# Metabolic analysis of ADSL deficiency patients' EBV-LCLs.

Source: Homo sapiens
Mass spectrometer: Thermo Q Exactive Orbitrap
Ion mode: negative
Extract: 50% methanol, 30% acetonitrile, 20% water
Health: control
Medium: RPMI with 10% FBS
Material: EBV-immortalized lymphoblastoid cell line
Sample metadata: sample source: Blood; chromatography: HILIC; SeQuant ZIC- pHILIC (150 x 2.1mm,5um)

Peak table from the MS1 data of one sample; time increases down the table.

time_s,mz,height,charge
435,158.082,2.2e5,-
435,88.004,2.1e5,-
435,173.082,1.4e5,-
435,146.046,1.2e5,-
435,196.075,1.2e5,-
435,99.009,1.1e5,-
435,216.043,9.4e4,-
435,207.072,7.9e4,-
435,234.922,7.2e4,-
436,87.009,5.3e5,-
436,330.919,3.4e5,1
436,105.019,1.1e5,-
436,137.024,9.6e4,-
436,329.923,8.9e4,-
436,297.244,8.4e4,-
436,290.906,7.7e4,-
436,146.082,7.4e4,-
436,119.947,6.5e4,-
436,173.118,6.4e4,-
436,384.719,6.2e4,-
436,108.938,6.0e4,-
438,288.909,8.3e5,-
438,111.020,6.9e5,-
438,129.056,6.3e5,-
438,287.912,2.6e5,-
438,364.890,2.3e5,-
438,119.035,2.3e5,-
438,268.902,1.5e5,-
438,366.887,1.3e5,-
438,289.909,1.3e5,-
438,283.069,1.2e5,-
438,283.030,1.2e5,-
438,326.760,1.1e5,-
438,272.795,1.1e5,-
438,144.030,7.2e4,-
438,226.109,7.0e4,-
438,270.899,6.8e4,-
438,319.007,6.1e4,-
438,120.949,5.9e4,-
439,100.986,9.1e5,-
439,132.954,3.8e5,-
439,74.962,3.4e5,-
439,162.041,3.0e5,-
439,245.043,2.7e5,-
439,212.929,2.4e5,-
439,256.060,2.1e5,-
439,417.180,1.5e5,-
439,144.067,1.1e5,-
439,241.218,1.0e5,-
439,247.040,9.5e4,-
439,243.062,8.9e4,-
439,233.103,8.7e4,-
439,132.030,8.3e4,-
439,258.057,8.1e4,-
439,159.103,7.5e4,-
439,187.109,7.1e4,-
439,172.062,6.9e4,-
439,242.062,6.8e4,-
440,103.999,6.0e5,-
440,179.056,4.5e5,-
440,138.860,2.8e5,-
440,116.035,2.3e5,-
440,240.065,1.9e5,-
440,132.900,1.6e5,-
440,170.082,1.4e5,-
440,76.959,1.4e5,-
440,85.004,1.3e5,-
440,242.104,1.0e5,-
440,329.153,9.7e4,-
440,243.087,9.6e4,-
440,134.897,9.4e4,-
440,281.091,7.9e4,-
440,186.077,7.6e4,-
440,231.087,7.0e4,-
440,419.178,6.8e4,-
440,271.119,6.6e4,-
440,223.109,6.4e4,-
440,203.093,6.1e4,-
441,174.829,7.2e5,-
441,173.829,5.9e5,-
441,101.024,4.3e5,-
441,176.826,2.7e5,-
441,137.892,1.2e5,-
441,197.808,1.1e5,-
441,238.025,1.0e5,-
441,185.046,7.4e4,-
441,132.921,6.8e4,-
443,129.092,7.2e5,1
443,102.056,6.6e5,-
443,258.982,1.7e5,-
443,260.980,1.3e5,-
443,214.783,1.0e5,-
443,213.784,9.8e4,-
443,216.781,9.3e4,-
443,269.249,7.5e4,-
443,277.145,7.1e4,-
443,212.786,7.0e4,-
443,224.013,6.2e4,-
443,164.072,6.0e4,-
444,115.040,5.7e5,1
444,180.926,1.5e5,-
444,124.040,1.2e5,-
444,246.898,9.6e4,-
445,120.067,7.5e5,1
445,125.900,3.5e5,-
445,242.052,1.2e5,-
445,199.098,8.0e4,-
445,158.944,6.9e4,-
446,202.049,2.3e5,-
446,100.004,1.1e5,-
446,219.164,1.0e5,-
446,227.079,8.1e4,-
446,183.103,6.7e4,-
448,76.970,2.7e5,-
449,101.024,4.3e5,-
449,239.060,1.4e5,-
449,219.184,1.2e5,-
449,242.041,1.1e5,-
449,308.013,8.7e4,-
450,73.030,4.9e5,-
450,135.082,1.4e5,-
450,194.082,1.2e5,-
451,85.030,4.4e5,-
451,134.061,1.7e5,-
451,222.098,1.5e5,-
453,219.187,1.2e5,-
454,166.051,9.8e4,-
456,211.002,2.1e5,-
456,199.134,1.1e5,-
456,205.160,1.0e5,-
456,185.118,9.8e4,-
456,97.004,7.0e4,-
458,157.037,5.9e5,-
458,125.900,4.5e5,-
458,96.977,3.1e5,-
458,114.936,8.3e4,-
459,76.970,2.8e5,-
459,225.796,9.8e4,-
460,78.919,2.2e5,-
460,92.022,1.2e5,-
464,93.010,2.5e5,-
467,146.966,2.1e5,-
467,223.798,1.4e5,-
467,149.046,9.8e4,-
467,94.984,6.4e4,-
468,127.015,6.5e4,-
469,80.012,4.2e5,-
469,80.917,2.9e5,-
469,78.919,2.6e5,-
470,96.978,3.3e5,-
470,183.077,9.9e4,-
470,277.087,8.4e4,-
472,168.836,1.2e5,-
472,172.830,1.1e5,-
472,114.936,9.8e4,-
473,76.970,3.4e5,-
473,221.801,1.2e5,-
473,130.931,1.1e5,-
473,381.204,6.9e4,-
475,98.025,4.3e5,-
475,99.057,1.9e5,-
475,123.057,1.2e5,-
475,94.993,6.1e4,-
478,126.905,1.5e5,-
478,282.252,5.9e4,-
479,96.977,3.2e5,-
479,184.968,2.7e5,-
479,80.917,2.6e5,-
479,166.957,1.6e5,-
479,114.936,9.4e4,-
480,253.087,1.1e5,-
480,371.066,7.3e4,-
482,76.970,3.6e5,-
482,219.164,1.0e5,-
482,214.071,7.3e4,-
482,108.022,7.1e4,-
484,272.884,1.1e5,-
484,219.186,1.1e5,-
484,207.103,1.0e5,-
485,111.045,8.0e4,-
487,125.900,4.0e5,-
487,96.977,3.4e5,-
487,203.054,8.2e4,-
487,204.031,7.5e4,-
487,169.123,6.1e4,-
488,129.092,7.0e5,-
488,128.035,5.4e5,-
488,95.976,1.3e5,-
488,346.118,1.3e5,-
488,166.035,7.9e4,-
488,338.004,7.2e4,-
488,134.973,6.8e4,-
488,419.205,6.8e4,-
489,76.970,3.0e5,-
489,248.021,6.8e4,-
491,125.900,3.7e5,-
492,260.998,3.2e5,-
492,78.919,2.7e5,-
492,351.178,8.6e4,-
496,73.030,5.0e5,-
496,244.068,3.6e5,-
496,262.996,3.3e5,-
496,212.835,1.9e5,-
497,94.993,6.3e4,-
497,289.007,5.9e4,-
498,219.186,1.1e5,-
498,315.058,6.7e4,-
499,267.025,1.6e5,-
501,95.980,5.1e5,-
501,173.093,4.1e5,-
501,98.025,4.1e5,-
501,125.900,3.9e5,-
501,76.970,3.6e5,-
501,784.151,9.2e4,-
502,103.999,5.7e5,-
502,117.929,7.4e4,-
504,312.012,1.3e5,-
506,84.009,8.6e5,-
506,109.030,6.2e4,-
508,122.968,1.6e5,-
508,244.906,6.7e4,-
510,173.957,4.2e5,1
510,235.954,2.1e5,-
510,155.947,6.7e4,-
511,154.947,5.3e5,-
511,216.830,9.4e4,-
511,114.936,8.7e4,-
511,219.207,8.5e4,-
511,253.145,6.8e4,-
511,219.139,5.9e4,-
512,125.900,4.6e5,-
512,174.955,2.5e5,-
512,252.884,1.5e5,-
512,254.882,1.5e5,-
512,233.924,9.2e4,-
513,96.977,3.4e5,-
513,130.087,3.0e5,-
513,214.833,2.1e5,-
513,140.919,1.5e5,-
515,219.186,1.1e5,-
515,140.978,1.1e5,-
515,268.925,8.0e4,-
515,204.099,7.7e4,-
515,234.922,6.9e4,-
516,78.919,2.8e5,-
516,188.939,2.2e5,-
516,206.950,1.4e5,-
516,250.037,1.3e5,-
516,313.931,1.2e5,-
516,377.983,8.7e4,-
516,140.986,6.7e4,-
517,334.897,2.1e5,-
517,290.030,8.3e4,-
518,129.092,7.4e5,-
518,180.813,2.0e5,-
518,400.869,1.1e5,-
518,194.940,6.8e4,-
518,94.993,6.4e4,-
520,178.815,4.2e5,-
520,178.072,1.4e5,-
520,171.031,7.6e4,-
521,76.970,3.5e5,-
521,176.817,2.8e5,-
521,195.906,1.3e5,-
521,312.915,1.1e5,-
521,191.020,8.3e4,-
521,204.913,7.2e4,-
522,73.030,4.6e5,-
522,206.047,1.9e5,-
522,118.051,1.6e5,-
522,94.993,6.8e4,-
522,319.004,6.1e4,-
523,110.000,9.3e4,-
523,239.077,8.3e4,-
523,222.915,6.6e4,-
525,302.073,1.3e5,-
525,219.186,1.1e5,-
525,222.765,1.1e5,-
525,131.046,9.7e4,-
525,224.763,7.0e4,-
525,94.984,6.8e4,-
526,125.900,3.3e5,-
526,275.054,1.2e5,-
527,228.932,5.3e5,-
527,78.919,2.6e5,-
527,294.904,2.4e5,-
527,149.046,7.2e4,-
528,162.960,5.3e5,-
528,310.902,7.1e4,-
528,221.067,6.3e4,-
531,84.009,8.4e5,-
531,72.993,1.1e5,-
531,223.029,1.0e5,-
531,197.055,7.0e4,-
532,217.030,1.6e5,-
532,71.014,1.2e5,-
534,80.965,3.5e5,-
534,258.982,1.9e5,-
534,114.936,8.7e4,-
535,211.001,2.0e5,-
535,264.161,7.5e4,-
536,260.980,2.0e5,-
536,202.033,1.1e5,-
536,241.108,6.2e4,-
537,215.033,4.2e5,-
537,245.997,1.5e5,-
537,219.186,1.1e5,-
537,349.163,7.1e4,-
539,240.144,1.2e5,-
539,285.990,1.1e5,-
539,358.136,1.0e5,-
539,351.962,9.3e4,-
539,94.993,7.3e4,-
539,94.984,6.9e4,-
539,193.065,6.2e4,-
540,203.029,2.0e5,-
540,293.016,1.0e5,-
540,180.025,8.4e4,-
540,140.033,7.2e4,-
541,125.900,4.3e5,-
541,158.043,2.6e5,-
541,383.115,6.0e4,-
542,259.091,5.1e5,1
542,118.055,1.0e5,-
542,118.055,8.0e4,-
542,339.141,7.9e4,-
542,93.018,6.7e4,-
544,290.088,1.8e5,-
544,219.164,1.1e5,-
544,294.013,9.0e4,-
544,392.995,6.3e4,-
544,287.030,6.2e4,-
544,208.995,6.1e4,-
545,126.003,8.8e5,-
545,95.980,4.4e5,-
545,265.048,3.5e5,-
545,242.052,2.6e5,-
545,176.056,1.7e5,-
545,74.025,1.7e5,-
545,369.994,1.5e5,-
545,378.098,1.2e5,-
545,328.125,1.2e5,-
545,128.072,7.4e4,-
545,209.067,7.3e4,-
546,125.900,4.2e5,-
546,72.009,1.6e5,-
547,364.093,1.2e5,-
549,93.019,8.2e4,-
550,124.002,3.4e5,-
550,308.099,3.1e5,-
550,334.082,2.3e5,-
550,172.142,1.1e5,-
550,416.961,8.4e4,-
550,305.045,6.6e4,-
551,375.950,3.5e5,-
551,76.970,3.4e5,-
551,114.902,9.3e4,-
552,207.087,6.5e4,-
554,130.051,7.6e5,-
554,335.096,2.4e5,-
554,123.992,1.2e5,-
554,124.015,1.1e5,-
554,124.023,8.7e4,-
554,124.016,7.7e4,-
554,124.019,6.5e4,-
555,164.000,8.2e5,-
555,73.030,4.6e5,-
555,79.957,2.4e5,-
555,543.016,1.4e5,-
555,146.046,1.3e5,-
555,457.994,1.3e5,-
555,646.049,7.0e4,-
555,690.014,6.9e4,-
555,482.092,5.8e4,-
556,84.009,9.1e5,-
556,125.007,5.9e5,-
556,125.900,4.2e5,-
556,207.990,2.7e5,-
556,247.982,1.5e5,-
556,79.957,1.0e5,-
556,499.052,9.6e4,-
556,376.950,7.5e4,-
556,286.978,7.4e4,-
556,106.981,6.9e4,-
557,310.997,3.1e5,-
557,125.004,2.6e5,-
557,418.001,2.6e5,-
557,299.969,2.1e5,-
557,521.034,1.6e5,-
557,564.998,1.4e5,-
557,194.049,1.1e5,-
557,145.062,1.1e5,-
557,219.186,1.1e5,-
557,197.976,8.0e4,-
557,396.019,8.0e4,-
557,523.965,7.9e4,-
559,124.003,4.8e5,-
559,376.969,1.8e5,-
559,123.995,1.4e5,-
559,313.051,8.5e4,-
